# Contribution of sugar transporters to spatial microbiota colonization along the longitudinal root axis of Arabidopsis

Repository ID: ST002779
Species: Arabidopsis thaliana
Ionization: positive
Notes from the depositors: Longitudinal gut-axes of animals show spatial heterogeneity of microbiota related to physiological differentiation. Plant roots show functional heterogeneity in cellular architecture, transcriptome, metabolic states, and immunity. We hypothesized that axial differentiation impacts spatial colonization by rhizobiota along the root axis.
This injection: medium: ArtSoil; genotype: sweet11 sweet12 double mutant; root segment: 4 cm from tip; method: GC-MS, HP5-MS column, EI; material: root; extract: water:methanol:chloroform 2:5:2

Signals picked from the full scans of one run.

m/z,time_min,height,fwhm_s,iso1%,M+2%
138.0,20.58,1.3e3,2,-,-
169.0,20.58,2.9e3,2,-,-
203.1,20.58,2.6e3,2,-,-
271.0,20.58,2.0e3,2,30,-
161.0,20.58,1.8e3,2,-,-
72.0,20.58,1.5e3,3,-,-
100.9,20.58,1.4e3,3,-,-
117.0,20.58,4.6e3,2,-,-
87.0,20.58,1.3e3,3,-,-
116.0,20.58,1.8e3,2,-,-
218.1,20.66,4.1e3,2,-,-
189.0,20.66,1.8e3,2,-,-
333.1,20.66,1.7e3,2,37,-
319.1,20.66,1.6e3,3,-,-
169.0,20.67,2.8e3,2,-,-
271.1,20.67,2.4e3,2,-,-
243.0,20.67,2.2e3,2,-,-
219.0,20.67,2.2e3,2,-,-
245.0,20.67,1.5e3,2,-,-
332.0,20.67,1.2e3,3,-,-
494.2,20.67,2.3e3,1,38,21
305.1,20.67,1.5e3,2,-,-
160.0,20.67,1.3e3,2,-,-
361.2,20.71,4.6e3,2,-,-
129.0,20.71,4.4e3,2,-,-
145.1,20.71,3.2e3,2,-,-
117.0,20.71,6.6e3,2,-,-
425.4,20.71,3.5e3,2,41,12
362.1,20.71,2.0e3,2,-,-
160.0,20.71,1.4e3,1,-,-
132.0,20.72,4.0e3,2,-,-
440.3,20.72,1.6e3,1,30,-
341.0,20.73,5.3e3,2,-,-
296.0,20.73,1.8e3,2,-,-
356.0,20.74,6.7e3,2,-,-
430.1,20.74,6.5e3,2,-,-
282.0,20.74,5.6e3,3,-,-
295.1,20.74,5.1e3,2,-,-
503.1,20.74,5.0e3,2,53,-
431.1,20.74,4.4e3,2,28,17
357.0,20.74,4.0e3,2,35,13
369.1,20.74,2.5e3,2,-,-
342.0,20.74,2.0e3,2,-,-
505.1,20.74,2.0e3,2,36,24
343.0,20.74,1.8e3,4,-,-
400.9,20.74,2.0e3,2,41,-
415.0,20.74,1.9e3,2,-,-
297.0,20.74,1.4e3,2,25,-
370.1,20.74,1.3e3,2,-,-
531.3,20.74,1.3e3,2,41,-
324.9,20.75,1.5e3,3,-,-
243.0,20.84,1.3e3,3,-,-
204.1,20.85,6.6e3,2,-,-
361.1,20.85,4.4e3,2,35,19
315.0,20.93,1.7e3,2,35,-
157.0,20.93,1.3e3,2,-,-
169.0,20.93,3.5e3,2,20,-
196.0,20.93,3.0e3,2,-,-
243.0,20.93,2.3e3,2,-,-
271.0,20.94,2.0e3,2,-,-
268.0,20.94,1.3e3,3,-,-
319.1,20.94,1.4e3,3,31,-
361.1,21.00,3.2e3,2,27,-
169.0,21.05,3.5e3,2,22,-
299.0,21.05,3.9e3,2,27,-
315.0,21.05,2.3e3,2,-,-
243.0,21.05,1.6e3,2,-,-
352.1,21.05,1.9e3,1,25,-
295.0,21.10,2.1e3,1,28,-
221.0,21.11,3.6e3,2,-,-
172.0,21.11,2.2e3,2,-,-
83.1,21.11,5.9e3,2,-,-
145.0,21.11,5.3e3,2,-,-
71.1,21.11,4.7e3,2,-,-
143.0,21.11,3.2e3,2,-,-
112.0,21.11,3.1e3,2,-,-
82.0,21.11,2.7e3,2,-,-
132.0,21.11,2.7e3,2,-,-
123.1,21.11,2.3e3,2,-,-
325.2,21.11,2.1e3,2,-,-
146.0,21.11,1.7e3,2,-,-
231.1,21.11,1.6e3,2,-,-
228.1,21.11,1.5e3,2,-,-
185.0,21.11,1.4e3,2,-,-
138.0,21.11,1.3e3,2,-,-
201.2,21.12,9.9e3,2,24,15
341.2,21.12,8.5e3,2,28,-
117.0,21.12,6.8e3,2,-,-
129.0,21.12,6.0e3,2,-,-
357.3,21.12,5.8e3,2,30,-
97.0,21.12,5.7e3,2,-,-
213.1,21.12,5.5e3,2,21,-
111.1,21.12,5.5e3,2,-,-
247.1,21.12,5.2e3,2,26,-
95.0,21.12,4.3e3,2,-,-
98.1,21.12,4.2e3,2,-,-
159.0,21.12,3.7e3,2,17,-
85.1,21.12,3.5e3,2,-,-
139.1,21.12,3.2e3,2,-,-
113.1,21.12,3.1e3,2,-,-
70.1,21.12,2.9e3,2,-,-
84.0,21.12,2.8e3,2,-,-
156.1,21.12,2.6e3,2,-,-
109.1,21.12,2.6e3,2,-,-
157.0,21.12,2.5e3,2,-,-
246.1,21.12,2.4e3,2,-,-
229.1,21.12,2.4e3,2,-,-
215.1,21.12,2.3e3,2,-,-
99.0,21.12,2.0e3,2,-,-
173.0,21.12,1.9e3,2,-,-
170.1,21.12,1.8e3,2,-,-
497.4,21.12,1.7e3,2,44,-
171.0,21.12,1.3e3,2,-,-
356.1,21.12,1.3e3,3,-,-
288.1,21.12,1.7e3,2,22,-
266.2,21.12,1.6e3,2,-,-
121.0,21.12,1.5e3,2,-,-
137.1,21.12,1.4e3,2,-,-
395.4,21.12,1.4e3,1,29,27
361.1,21.15,1.9e3,3,36,-
146.1,21.19,1.8e3,3,-,-
72.1,21.19,1.7e3,3,-,-
116.0,21.19,1.5e3,3,-,-
71.1,21.19,7.1e3,3,-,-
98.0,21.19,5.7e3,3,-,-
143.0,21.19,4.5e3,2,-,-
113.1,21.19,3.6e3,3,-,-
67.0,21.19,2.8e3,3,-,-
215.1,21.19,2.7e3,3,-,-
170.1,21.19,2.5e3,2,-,-
138.0,21.19,1.9e3,2,-,-
114.0,21.19,1.4e3,2,-,-
198.0,21.19,1.3e3,3,-,-
111.1,21.19,1.0e4,3,-,-
69.0,21.19,9.6e3,4,-,-
357.3,21.19,9.3e3,2,24,11
117.0,21.19,8.4e3,3,15,-
83.1,21.19,8.0e3,3,-,-
97.1,21.19,7.6e3,3,-,-
213.1,21.19,7.3e3,2,21,-
145.1,21.19,7.0e3,2,-,-
159.1,21.19,6.2e3,2,21,-
247.1,21.19,6.2e3,2,26,-
85.1,21.19,5.6e3,3,-,-
95.1,21.19,5.4e3,3,-,-
70.1,21.19,4.5e3,2,-,-
139.1,21.19,4.4e3,2,-,-
246.1,21.19,4.2e3,2,-,-
169.1,21.19,4.1e3,2,-,-
229.1,21.19,4.1e3,2,-,-
231.1,21.19,4.0e3,2,-,-
84.1,21.19,4.0e3,3,-,-
109.1,21.19,3.9e3,3,-,-
173.0,21.19,3.5e3,3,-,-
228.1,21.19,3.5e3,2,-,-
157.0,21.19,3.4e3,3,-,-
172.0,21.19,3.1e3,2,-,-
123.0,21.19,2.8e3,3,-,-
497.4,21.19,2.8e3,2,42,13
266.2,21.19,2.5e3,3,-,-
171.0,21.19,2.5e3,2,-,-
126.0,21.19,2.3e3,6,-,-
130.0,21.19,2.2e3,3,-,-
137.1,21.19,2.0e3,3,-,-
356.2,21.19,1.8e3,3,-,-
128.0,21.19,1.7e3,2,-,-
134.0,21.19,1.5e3,23,-,-
140.0,21.19,1.4e3,3,-,-
199.0,21.19,1.3e3,3,-,-
129.0,21.20,8.4e3,3,-,-
131.0,21.20,8.1e3,3,-,-
132.0,21.20,5.4e3,3,-,-
91.0,21.20,3.4e3,3,-,-
82.0,21.20,3.1e3,3,-,-
154.1,21.20,2.6e3,2,-,-
68.0,21.20,1.9e3,3,-,-
230.0,21.20,1.7e3,2,-,-
110.1,21.20,1.7e3,3,-,-
141.0,21.20,1.6e3,3,-,-
184.0,21.20,1.5e3,2,-,-
257.1,21.20,1.5e3,3,-,-
93.0,21.20,1.4e3,4,-,-
211.0,21.20,1.4e3,4,-,-
325.2,21.20,3.0e3,3,28,-
121.0,21.20,1.3e3,4,-,-
100.9,21.20,1.3e3,5,-,-
99.1,21.20,3.2e3,3,-,-
414.3,21.21,2.4e3,2,38,-
125.0,21.21,2.1e3,3,-,-
185.1,21.21,7.7e3,2,21,13
112.1,21.21,4.5e3,3,-,-
156.0,21.21,4.0e3,3,-,-
81.0,21.21,3.2e3,4,-,-
155.0,21.21,1.3e3,5,-,-
324.2,21.22,3.2e3,2,-,-
395.3,21.22,2.2e3,3,33,-
332.1,21.33,1.7e3,3,-,-
361.1,21.36,1.5e3,8,-,-
204.1,21.40,8.3e3,2,-,-
239.1,21.40,4.1e3,2,24,-
